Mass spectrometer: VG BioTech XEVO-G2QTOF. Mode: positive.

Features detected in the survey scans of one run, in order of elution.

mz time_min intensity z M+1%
190.071 1.59 2.4e2 - -
111.009 1.59 2.4e2 - -
116.071 1.59 2.0e2 - -
175.026 1.59 1.1e2 - -
111.005 1.60 1.8e2 - -
230.984 1.60 1.7e2 - -
123.058 1.60 1.1e2 - -
157.015 1.60 3.2e2 - -
335.949 1.60 1.7e2 - -
291.948 1.60 1.6e2 - -
160.109 1.61 3.4e2 - -
184.986 1.61 1.4e2 - -
96.960 1.61 1.3e2 - -
98.984 1.61 1.3e2 - -
102.054 1.62 1.5e2 - -
148.060 1.63 3.1e2 - -
113.963 1.65 2.4e2 - -
147.027 1.65 1.8e2 - -
114.971 1.65 1.2e2 - -
291.953 1.66 1.1e2 - -
128.949 1.66 2.8e2 - -
335.942 1.66 1.7e2 - -
139.961 1.66 1.2e2 - -
190.072 1.66 2.8e2 - -
230.988 1.66 1.7e2 - -
130.055 1.66 1.5e2 - -
144.065 1.66 1.4e2 - -
135.946 1.66 1.2e2 - -
147.931 1.67 1.5e2 - -
159.967 1.68 1.2e2 - -
148.056 1.68 1.8e2 - -
116.073 1.68 1.4e2 - -
159.963 1.68 1.3e2 - -
165.055 1.69 2.4e2 - -
143.128 1.69 2.2e2 - -
172.063 1.69 1.8e2 - -
84.044 1.70 1.3e2 - -
172.057 1.71 2.3e2 - -
147.029 1.72 1.2e2 - -
230.976 1.72 1.2e2 - -
114.053 1.73 1.2e2 - -
98.981 1.73 1.3e2 - -
190.068 1.73 2.2e2 - -
289.978 1.74 1.6e2 - -
183.086 1.74 1.4e2 - -
139.002 1.75 2.8e2 - -
184.986 1.75 1.2e2 - -
230.984 1.75 2.5e2 - -
408.001 1.75 1.6e2 - -
278.126 1.75 1.2e2 - -
213.977 1.76 3.1e2 - -
136.077 1.76 3.0e2 - -
215.981 1.76 1.2e2 - -
247.127 1.76 2.0e2 - -
290.976 1.76 1.5e2 - -
113.035 1.76 1.3e2 - -
159.965 1.76 1.3e2 - -
147.043 1.77 2.5e2 - -
124.993 1.77 1.6e2 - -
113.032 1.77 1.4e2 - -
222.043 1.77 1.2e2 - -
113.962 1.77 2.1e2 - -
111.020 1.77 1.7e2 - -
613.173 1.78 1.4e2 - -
166.072 1.79 2.0e2 - -
189.954 1.79 1.4e2 - -
241.154 1.79 1.4e2 - -
138.093 1.82 3.0e2 - -
247.075 1.82 1.4e2 - -
298.574 1.82 1.2e2 - -
355.076 1.82 1.2e2 - -
316.079 1.83 1.4e2 - -
278.117 1.83 1.4e2 - -
318.111 1.84 1.5e2 - -
114.973 1.84 1.3e2 - -
318.125 1.84 1.3e2 - -
176.035 1.85 1.7e2 - -
307.585 1.86 2.3e2 - -
186.956 1.86 2.1e2 - -
98.060 1.87 2.1e2 - -
110.020 1.87 1.7e2 - -
278.125 1.88 1.7e2 - -
171.994 1.90 2.4e2 - -
182.982 1.90 1.3e2 - -
137.045 1.91 1.9e2 - -
260.111 1.91 1.9e2 - -
156.965 1.91 1.2e2 - -
199.989 1.92 1.4e2 - -
111.019 1.92 2.8e2 - -
141.954 1.92 2.7e2 - -
186.076 1.92 2.0e2 - -
153.058 1.92 1.9e2 - -
202.956 1.92 2.7e2 - -
139.004 1.92 1.4e2 - -
128.951 1.93 3.6e2 - -
140.108 1.93 1.6e2 - -
171.989 1.93 1.4e2 - -
129.018 1.93 2.7e2 - -
198.147 1.93 2.6e2 - -
169.976 1.93 1.9e2 - -
